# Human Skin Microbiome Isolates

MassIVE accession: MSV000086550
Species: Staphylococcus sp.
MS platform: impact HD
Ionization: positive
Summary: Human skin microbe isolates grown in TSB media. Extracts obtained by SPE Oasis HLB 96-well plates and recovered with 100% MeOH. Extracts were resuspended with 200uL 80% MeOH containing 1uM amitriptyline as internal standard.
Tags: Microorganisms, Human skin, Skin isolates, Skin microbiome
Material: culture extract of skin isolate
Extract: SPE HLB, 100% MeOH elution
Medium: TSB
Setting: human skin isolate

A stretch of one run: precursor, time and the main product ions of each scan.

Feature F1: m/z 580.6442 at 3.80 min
> 25 %	70.0301 / 86.0643 / 110.0418 / 129.0754 / 169.1116 / 197.1089 / 263.1244
5–25 %	84.0481 / 102.0257 / 115.0589 / 120.0538 / 136.0514 / 167.0591 / 183.1291 / 217.1155 / 226.1377 / 229.1377 / 231.1536 / 264.1280 / 266.1454 / 395.2024 / 424.2087

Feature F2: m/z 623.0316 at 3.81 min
> 25 %	477.9858 / 540.0035 / 558.0144 / 623.0314
5–25 %	289.9306 / 331.9442 / 351.9507 / 393.9637 / 413.9705 / 415.9657 / 455.9833 / 457.9796 / 475.9899 / 541.0081
≤ 5 %	269.9236 / 290.9148 / 329.9478 / 333.9407 / 353.9479 / 395.9580

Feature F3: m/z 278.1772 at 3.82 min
> 25 %	91.0228 / 105.0406 / 117.0421 / 155.0623 / 178.0567 / 179.0644 / 191.0658 / 192.0715 / 203.0668 / 204.0743 / 205.0822 / 218.0916 / 233.1163 / 278.1772
5–25 %	115.0260 / 129.0434 / 141.0451 / 190.0578 / 193.0802 / 217.0838 / 219.0956 / 234.1195

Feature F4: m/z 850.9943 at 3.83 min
> 25 %	169.1114 / 211.1263 / 231.1544 / 338.1252 / 409.2029 / 437.1977 / 441.3012 / 550.2856
5–25 %	70.0302 / 86.0640 / 183.1292 / 197.1087 / 324.2175 / 410.2068 / 438.2025 / 442.3043 / 508.2747 / 517.8083 / 551.2884 / 607.3087 / 630.8412 / 679.3694

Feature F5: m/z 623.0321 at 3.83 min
> 25 %	477.9848 / 540.0042 / 558.0147 / 623.0319
5–25 %	289.9303 / 331.9437 / 351.9509 / 353.9481 / 393.9633 / 413.9707 / 415.9668 / 455.9823 / 457.9786 / 475.9886 / 541.0059
≤ 5 %	269.9234 / 287.9349 / 290.9161 / 291.9265 / 333.9398 / 373.9569 / 395.9594

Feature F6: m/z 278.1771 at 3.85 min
> 25 %	91.0229 / 105.0404 / 117.0420 / 155.0621 / 178.0568 / 179.0640 / 191.0658 / 192.0710 / 203.0672 / 204.0741 / 205.0822 / 218.0913 / 233.1161 / 278.1766
5–25 %	115.0264 / 129.0434 / 141.0446 / 193.0804 / 206.0862 / 217.0836 / 219.0948 / 234.1199

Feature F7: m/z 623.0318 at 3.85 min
> 25 %	477.9851 / 540.0041 / 558.0145 / 623.0316
5–25 %	289.9308 / 331.9440 / 351.9508 / 393.9627 / 413.9706 / 415.9656 / 455.9832 / 457.9771 / 475.9897 / 541.0063
≤ 5 %	269.9240 / 290.9146 / 291.9251 / 329.9471 / 333.9397 / 353.9466 / 373.9572 / 395.9587

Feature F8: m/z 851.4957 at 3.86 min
> 25 %	169.1116 / 183.1281 / 211.1256 / 231.1536 / 338.1252 / 409.2021 / 437.1970 / 441.3034 / 550.2829
5–25 %	70.0299 / 86.0641 / 171.0543 / 189.0684 / 197.1095 / 232.1574 / 324.2181 / 438.2005 / 442.3075 / 607.3024 / 644.0065 / 711.4005 / 736.4095

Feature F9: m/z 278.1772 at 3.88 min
> 25 %	91.0227 / 105.0404 / 117.0420 / 129.0436 / 155.0628 / 178.0573 / 179.0649 / 191.0658 / 203.0669 / 204.0748 / 205.0819 / 218.0917 / 233.1155
5–25 %	115.0265 / 118.0456 / 141.0452 / 192.0722 / 193.0812 / 217.0838 / 219.0937 / 234.1190 / 278.1769

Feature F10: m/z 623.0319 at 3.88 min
> 25 %	477.9861 / 540.0037 / 558.0156 / 623.0314
5–25 %	289.9306 / 331.9442 / 351.9507 / 393.9633 / 413.9708 / 415.9662 / 455.9825 / 457.9782 / 475.9907 / 541.0065
≤ 5 %	269.9226 / 287.9349 / 290.9136 / 311.9377 / 329.9485 / 333.9403 / 353.9462 / 395.9602

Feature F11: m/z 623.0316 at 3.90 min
> 25 %	477.9856 / 540.0040 / 558.0142 / 623.0312
5–25 %	289.9307 / 331.9443 / 351.9511 / 393.9639 / 413.9706 / 415.9662 / 455.9828 / 457.9797 / 475.9901 / 541.0064
≤ 5 %	269.9240 / 287.9344 / 290.9154 / 329.9471 / 333.9388 / 353.9466 / 373.9557 / 395.9583

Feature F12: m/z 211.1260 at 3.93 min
> 25 %	70.0304 / 86.0646 / 98.0304 / 114.0636 / 138.1016 / 154.0509 / 183.1283 / 211.1267
5–25 %	72.0096 / 109.0599 / 110.0321 / 111.9985 / 112.9628 / 130.9756 / 134.9954 / 140.1181 / 148.9883 / 153.0405 / 155.0552 / 155.1320 / 167.1311 / 194.0967

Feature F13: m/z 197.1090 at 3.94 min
> 25 %	70.0305 / 98.0291 / 124.0848 / 154.0502 / 169.1122 / 197.1100
5–25 %	72.0469 / 98.9431 / 100.0456 / 111.9968 / 124.9926 / 126.0527 / 130.9743 / 132.9337 / 141.1156 / 150.9464 / 153.0434 / 180.0804
≤ 5 %	92.9914 / 116.9557

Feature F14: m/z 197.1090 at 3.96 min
> 25 %	70.0307 / 72.0463 / 98.0300 / 124.0853 / 154.0499 / 169.1117 / 197.1080
5–25 %	98.9452 / 100.0460 / 111.9982 / 124.9912 / 136.9930 / 141.1152 / 148.9884 / 150.9478 / 152.0841 / 153.0422 / 155.0550 / 180.0835
≤ 5 %	125.0432

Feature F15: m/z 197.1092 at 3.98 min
> 25 %	70.0309 / 98.0302 / 124.0858 / 154.0509 / 169.1128 / 197.1099
5–25 %	72.0471 / 98.9446 / 110.0314 / 111.9969 / 116.9583 / 126.0507 / 130.9745 / 132.9317 / 141.1124 / 150.9450 / 152.0843 / 153.0412 / 155.0536 / 180.0794
≤ 5 %	109.0581 / 137.0470

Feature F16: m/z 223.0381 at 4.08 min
> 25 %	130.9741 / 148.9864 / 190.9822 / 207.0155 / 208.9937
5–25 %	56.9274 / 90.8728 / 91.0245 / 98.9468 / 112.9637 / 116.9573 / 133.0089 / 150.9986 / 169.0120 / 191.9819 / 195.0318 / 195.0812 / 208.0125 / 209.9951 / 210.1061 / 210.9909

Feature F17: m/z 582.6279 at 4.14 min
> 25 %	110.0429 / 263.1230
5–25 %	70.0303 / 86.0609 / 120.0518 / 129.0767 / 136.0507 / 148.9867 / 155.0585 / 169.1139 / 171.0527 / 181.0789 / 189.0682 / 197.1132 / 211.1244 / 217.1175 / 264.1292 / 266.1458 / 326.1587 / 377.1943 / 526.2368 / 558.0167

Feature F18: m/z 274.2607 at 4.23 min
> 25 %	274.2597
5–25 %	88.0439 / 106.0570 / 256.2478
≤ 5 %	70.0294 / 102.0624 / 121.0782 / 191.0664

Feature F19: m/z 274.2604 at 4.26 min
> 25 %	256.2501 / 274.2603
5–25 %	88.0433 / 106.0573 / 130.9735 / 148.9902 / 191.0695 / 230.2343
≤ 5 %	70.0312 / 98.9457 / 102.0610 / 112.9621 / 117.0419 / 233.1172 / 246.9637

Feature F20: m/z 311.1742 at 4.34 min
> 25 %	209.0981
5–25 %	98.9452 / 111.0156 / 130.9770 / 148.9857 / 153.0293 / 163.0890 / 181.1024 / 191.0852 / 210.1035 / 237.0948 / 309.1189
≤ 5 %	105.0094 / 111.0511 / 135.0202 / 197.1041 / 238.1014

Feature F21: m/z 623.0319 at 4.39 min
> 25 %	393.9636 / 477.9853 / 540.0035 / 558.0147 / 623.0309
5–25 %	269.9229 / 289.9304 / 291.9260 / 331.9435 / 333.9385 / 351.9518 / 353.9464 / 373.9558 / 395.9596 / 413.9702 / 415.9669 / 455.9826 / 457.9802 / 475.9897 / 541.0073
≤ 5 %	290.9144 / 329.9478

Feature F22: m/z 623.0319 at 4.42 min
> 25 %	393.9631 / 477.9854 / 540.0038 / 558.0147 / 623.0309
5–25 %	289.9314 / 290.9147 / 329.9474 / 331.9438 / 351.9512 / 373.9561 / 413.9698 / 415.9664 / 455.9830 / 457.9794 / 475.9894 / 541.0065
≤ 5 %	125.9645 / 269.9240 / 287.9354 / 291.9258 / 353.9474

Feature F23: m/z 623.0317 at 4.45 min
> 25 %	477.9850 / 540.0035 / 558.0153 / 623.0318
5–25 %	269.9234 / 289.9318 / 291.9268 / 331.9439 / 333.9392 / 351.9500 / 353.9455 / 393.9628 / 395.9586 / 413.9702 / 415.9664 / 455.9819 / 457.9781 / 475.9901 / 541.0063
≤ 5 %	287.9352 / 290.9150 / 373.9578

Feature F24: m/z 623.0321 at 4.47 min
> 25 %	477.9857 / 540.0040 / 558.0156 / 623.0316
5–25 %	269.9233 / 287.9354 / 289.9306 / 290.9158 / 331.9440 / 351.9505 / 373.9567 / 393.9634 / 413.9710 / 415.9661 / 455.9838 / 457.9801 / 475.9902 / 541.0067
≤ 5 %	125.9648 / 291.9264 / 329.9478 / 353.9473

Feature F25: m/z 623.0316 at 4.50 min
> 25 %	477.9855 / 540.0045 / 558.0146 / 623.0320
5–25 %	289.9305 / 331.9442 / 351.9511 / 353.9460 / 393.9642 / 413.9707 / 415.9661 / 455.9836 / 457.9788 / 475.9895 / 541.0071
≤ 5 %	269.9237 / 287.9351 / 290.9149 / 291.9264 / 329.9480 / 333.9400 / 373.9554

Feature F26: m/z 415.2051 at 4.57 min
> 25 %	119.0581
5–25 %	91.0228 / 107.0557 / 120.0615 / 130.9762 / 135.0561 / 148.9890
≤ 5 %	105.0376 / 117.0434 / 118.9765 / 133.0393 / 136.0581 / 190.9301 / 199.1297 / 207.0572 / 395.3636

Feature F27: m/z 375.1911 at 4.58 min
> 25 %	343.1634 / 358.1870 / 359.1906 / 375.1907
5–25 %	154.9932 / 179.0323 / 195.0634 / 211.0605 / 302.1215 / 319.1248 / 344.1662 / 360.1864
≤ 5 %	126.9949 / 130.9754 / 138.9970 / 194.0559 / 212.0641 / 287.0993 / 303.1245 / 315.1308 / 320.1300 / 345.1637

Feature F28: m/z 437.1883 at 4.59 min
> 25 %	437.1881
5–25 %	397.1743 / 415.1851
≤ 5 %	70.0306 / 84.0469 / 110.0414 / 119.0592 / 120.0547 / 129.0772 / 130.9749 / 148.9892 / 167.0017 / 274.1402 / 303.1093 / 304.1091 / 358.1854 / 375.1907 / 377.1790 / 398.1763 / 399.1786 / 416.1813 / 421.1886

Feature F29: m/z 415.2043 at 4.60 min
> 25 %	119.0582
5–25 %	70.0295 / 91.0221 / 107.0563 / 110.0441 / 120.0621 / 129.0753 / 130.9800 / 133.0398 / 135.0548 / 148.9870 / 167.0008
≤ 5 %	129.0288 / 177.1197

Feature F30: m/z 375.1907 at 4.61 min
> 25 %	343.1636 / 358.1881 / 359.1902 / 375.1908
5–25 %	130.9751 / 148.9898 / 179.0312 / 211.0604 / 302.1218 / 319.1234 / 344.1667 / 345.1622 / 360.1855
≤ 5 %	138.9974 / 154.9927 / 167.0019 / 194.0557 / 195.0648 / 212.0647 / 287.0956 / 315.1312 / 320.1255

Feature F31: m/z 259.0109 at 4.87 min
> 25 %	130.9744 / 148.9882
5–25 %	98.9457 / 112.9615 / 116.9573 / 166.9563 / 167.0009 / 185.0123 / 197.1061 / 223.0301

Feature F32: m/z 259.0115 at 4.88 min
> 25 %	130.9759 / 148.9884 / 167.0000
5–25 %	98.9454 / 100.9605 / 107.0201 / 112.9631 / 168.9515

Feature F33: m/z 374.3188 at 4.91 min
> 25 %	255.2184
5–25 %	112.9646 / 130.9752 / 148.9874 / 223.0345 / 256.2190
≤ 5 %	167.0027 / 287.9367

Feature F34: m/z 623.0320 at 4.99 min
> 25 %	477.9852 / 540.0037 / 558.0141 / 623.0319
5–25 %	269.9230 / 289.9310 / 331.9437 / 351.9513 / 393.9634 / 413.9706 / 415.9658 / 455.9821 / 457.9794 / 475.9895 / 541.0077
≤ 5 %	125.9646 / 287.9354 / 290.9161 / 329.9492 / 333.9412 / 353.9472 / 395.9590

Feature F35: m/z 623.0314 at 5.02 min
> 25 %	477.9857 / 540.0039 / 558.0149 / 623.0309
5–25 %	269.9229 / 289.9317 / 331.9439 / 351.9515 / 373.9563 / 393.9635 / 413.9709 / 415.9661 / 455.9826 / 457.9786 / 475.9893 / 541.0048
≤ 5 %	287.9359 / 290.9145 / 329.9478 / 333.9402 / 353.9472 / 395.9587

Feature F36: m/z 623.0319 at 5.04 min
> 25 %	477.9859 / 540.0038 / 558.0144 / 623.0314
5–25 %	269.9232 / 287.9352 / 289.9311 / 331.9438 / 351.9512 / 353.9467 / 393.9634 / 413.9711 / 415.9667 / 455.9819 / 457.9785 / 475.9898 / 541.0065
≤ 5 %	290.9146 / 291.9257 / 329.9484 / 333.9394 / 395.9596

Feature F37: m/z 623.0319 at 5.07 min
> 25 %	477.9853 / 540.0043 / 558.0149 / 623.0314
5–25 %	289.9305 / 331.9440 / 351.9510 / 353.9482 / 393.9632 / 413.9710 / 415.9662 / 455.9828 / 457.9792 / 475.9905 / 541.0052
≤ 5 %	125.9648 / 269.9237 / 287.9351 / 290.9155 / 329.9482 / 391.9675 / 395.9588

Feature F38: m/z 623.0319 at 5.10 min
> 25 %	477.9848 / 540.0038 / 558.0154 / 623.0314
5–25 %	269.9236 / 289.9307 / 290.9148 / 331.9436 / 351.9521 / 353.9472 / 393.9640 / 413.9708 / 415.9666 / 455.9832 / 457.9794 / 475.9896 / 541.0070
≤ 5 %	287.9352 / 291.9272 / 329.9474 / 333.9413 / 395.9597

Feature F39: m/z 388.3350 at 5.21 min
> 25 %	132.0757 / 283.2508
5–25 %	88.0437 / 114.0635 / 150.0887 / 284.2556 / 388.3335
≤ 5 %	109.0731 / 133.0789

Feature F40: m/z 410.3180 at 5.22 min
> 25 %	132.0766 / 410.3183
5–25 %	133.0789
≤ 5 %	157.0801

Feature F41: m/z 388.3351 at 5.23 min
> 25 %	132.0761 / 283.2495
5–25 %	88.0446 / 114.0632 / 133.0787 / 150.0878 / 284.2536 / 388.3349
≤ 5 %	84.0488 / 130.9743

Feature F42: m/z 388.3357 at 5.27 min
> 25 %	132.0760 / 283.2496
5–25 %	114.0640 / 150.0887 / 225.0253 / 284.2532 / 388.3368
≤ 5 %	70.0295 / 85.0683 / 88.0427 / 133.0797 / 167.0020 / 226.0245 / 281.0419 / 285.2572 / 299.0493 / 370.0767

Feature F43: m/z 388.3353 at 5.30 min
> 25 %	132.0762 / 225.0268 / 283.2508
5–25 %	88.0432 / 114.0625 / 133.0774 / 150.0870 / 207.0179 / 223.0474 / 224.0496 / 226.0299 / 283.0112 / 284.2543 / 299.0510 / 388.3344
≤ 5 %	149.0226 / 167.0327 / 176.9891 / 227.0128 / 281.0387 / 300.0540 / 301.0484

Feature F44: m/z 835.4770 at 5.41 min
> 25 %	285.2297 / 299.2459
5–25 %	111.0890 / 286.2328 / 300.2510
≤ 5 %	81.0355 / 95.0538 / 287.2344 / 301.2518

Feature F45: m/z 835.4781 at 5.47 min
> 25 %	285.2303 / 299.2461
5–25 %	286.2316 / 287.2341 / 300.2500 / 301.2551
≤ 5 %	123.0891 / 243.2206

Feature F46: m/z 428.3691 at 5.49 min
> 25 %	309.2680
5–25 %	310.2733 / 311.2797 / 428.3658
≤ 5 %	71.0503 / 97.0727 / 107.0564 / 109.0732 / 175.0916 / 324.3147

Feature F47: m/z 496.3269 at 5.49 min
> 25 %	297.2667 / 298.2685
5–25 %	132.0772 / 212.0394 / 230.0540 / 283.2537 / 284.2570 / 299.2719
≤ 5 %	496.3242

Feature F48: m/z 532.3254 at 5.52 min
> 25 %	311.2840 / 312.2849
5–25 %	102.0617 / 408.3394 / 532.3203
≤ 5 %	95.0533 / 313.2953

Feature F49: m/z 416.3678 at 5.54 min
> 25 %	283.2500 / 297.2666
5–25 %	284.2524 / 298.2696 / 416.3674
≤ 5 %	299.2741

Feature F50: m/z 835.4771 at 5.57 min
> 25 %	285.2303 / 299.2456 / 300.2496
5–25 %	286.2336
≤ 5 %	123.0888 / 287.2397 / 510.3470

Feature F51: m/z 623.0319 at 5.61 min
> 25 %	393.9640 / 475.9889 / 477.9848 / 540.0037 / 558.0153 / 623.0313
5–25 %	269.9233 / 289.9315 / 290.9155 / 291.9249 / 331.9440 / 351.9519 / 373.9572 / 413.9717 / 415.9660 / 455.9831 / 457.9782 / 541.0067
≤ 5 %	125.9646 / 329.9476 / 353.9455 / 478.9839

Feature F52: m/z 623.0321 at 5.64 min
> 25 %	393.9641 / 477.9858 / 540.0040 / 558.0154 / 623.0319
5–25 %	269.9236 / 289.9301 / 290.9164 / 331.9436 / 351.9511 / 413.9706 / 415.9671 / 455.9833 / 457.9803 / 475.9891 / 541.0053
≤ 5 %	287.9348 / 291.9272 / 329.9475 / 333.9407 / 353.9457 / 395.9597

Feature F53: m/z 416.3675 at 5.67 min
> 25 %	132.0761 / 311.2833 / 312.2862
5–25 %	114.0629 / 133.0791 / 150.0892 / 416.3676
≤ 5 %	88.0437 / 251.0321 / 283.2506 / 313.2911

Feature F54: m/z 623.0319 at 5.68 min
> 25 %	477.9850 / 540.0040 / 558.0154 / 623.0317
5–25 %	289.9319 / 331.9434 / 333.9393 / 351.9512 / 393.9640 / 413.9710 / 415.9670 / 455.9833 / 457.9774 / 475.9892 / 541.0051
≤ 5 %	125.9649 / 269.9236 / 287.9348 / 290.9151 / 329.9487 / 353.9464 / 373.9569

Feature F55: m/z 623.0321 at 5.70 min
> 25 %	477.9854 / 540.0038 / 558.0143 / 623.0314
5–25 %	289.9314 / 331.9438 / 351.9517 / 393.9632 / 413.9714 / 415.9665 / 455.9829 / 457.9800 / 475.9898 / 541.0059
≤ 5 %	269.9234 / 287.9357 / 353.9497 / 373.9565

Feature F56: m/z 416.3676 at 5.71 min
> 25 %	132.0759 / 311.2836 / 312.2869
5–25 %	114.0631 / 133.0800 / 150.0889 / 416.3655
≤ 5 %	70.0311 / 88.0454 / 251.0329 / 283.2510 / 297.2694 / 313.2922

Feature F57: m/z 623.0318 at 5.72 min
> 25 %	477.9858 / 540.0038 / 558.0142 / 623.0313
5–25 %	289.9306 / 331.9436 / 351.9502 / 393.9630 / 413.9704 / 415.9658 / 455.9835 / 457.9791 / 475.9892 / 541.0057
≤ 5 %	269.9228 / 287.9355 / 290.9156 / 291.9269 / 329.9485 / 353.9457 / 373.9562 / 395.9606

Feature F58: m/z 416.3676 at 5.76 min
> 25 %	132.0760 / 311.2834 / 312.2876
5–25 %	88.0438 / 114.0635 / 133.0790 / 150.0892 / 416.3682
≤ 5 %	313.2902

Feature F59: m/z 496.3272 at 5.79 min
> 25 %	132.0766 / 150.0881 / 212.0389 / 230.0515 / 311.2817 / 441.2116
5–25 %	133.0805 / 229.2101 / 231.0534 / 385.1498

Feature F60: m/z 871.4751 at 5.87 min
> 25 %	274.9555 / 299.2465 / 300.2504 / 573.2187
5–25 %	256.9441 / 574.2210 / 575.2242 / 871.4774
≤ 5 %	176.9674 / 276.9593 / 301.2506 / 348.9951

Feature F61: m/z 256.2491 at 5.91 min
> 25 %	256.2492
5–25 %	88.0433 / 102.0618
≤ 5 %	69.0330 / 74.0271 / 83.0523 / 112.9649 / 116.0791 / 117.0830 / 144.1143 / 172.1503

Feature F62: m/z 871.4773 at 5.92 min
> 25 %	274.9555 / 299.2462 / 573.2168
5–25 %	256.9459 / 300.2495 / 555.2056 / 574.2193 / 871.4775
≤ 5 %	83.0517 / 176.9684 / 261.2299 / 275.9605 / 301.2519 / 348.9966 / 575.2220 / 853.4586

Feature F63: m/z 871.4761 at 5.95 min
> 25 %	274.9560 / 299.2469 / 573.2181
5–25 %	256.9456 / 300.2491 / 574.2184 / 871.4722
≤ 5 %	123.0893 / 176.9714 / 243.2143 / 301.2510 / 348.9955 / 401.1957 / 483.2343 / 555.2102 / 575.2249
